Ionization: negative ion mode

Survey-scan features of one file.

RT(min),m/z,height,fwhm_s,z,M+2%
19.19,118.990,1.1e1,3,-,-
19.20,164.903,6.1e0,4,-,-
19.20,134.862,4.8e0,5,-,-
19.21,162.989,1.4e1,4,-,-
19.22,294.828,3.6e0,5,-,-
19.23,116.929,1.8e1,8,-,-
19.23,100.953,4.1e0,5,-,-
19.24,134.990,1.4e1,6,-,-
19.25,130.892,3.0e0,6,-,-
19.26,307.864,6.1e0,6,-,-
19.28,262.864,1.0e1,5,-,-
19.28,115.922,4.1e0,3,-,-
19.28,217.814,2.0e0,5,-,-
19.29,140.901,5.1e0,6,-,-
19.30,156.893,6.1e0,3,-,-
19.30,180.843,4.1e0,4,-,-
19.30,379.779,3.0e0,5,-,-
19.31,190.932,2.5e1,8,-,-
19.32,100.940,9.1e0,4,-,-
19.32,352.868,7.1e0,4,-,-
19.32,162.935,5.1e0,3,-,-
19.32,117.938,4.1e0,3,-,-
19.32,461.780,3.0e0,3,-,-
19.32,199.888,2.0e0,4,-,-
19.34,178.979,1.1e1,5,-,-
19.34,158.897,6.2e0,3,-,-
19.35,205.906,2.0e0,4,-,-
19.37,190.878,5.2e0,5,-,-
19.37,116.933,1.6e1,7,-,-
19.37,296.825,3.0e0,5,-,-
19.37,611.135,3.0e0,3,-,-
19.38,156.900,6.1e0,8,-,-
19.40,115.927,5.1e0,6,-,-
19.40,136.908,4.1e0,3,-,-
19.42,162.990,1.4e1,4,-,-
19.42,116.927,1.0e1,3,-,-
19.43,150.923,3.2e0,4,-,-
19.45,152.893,9.4e0,4,-,-
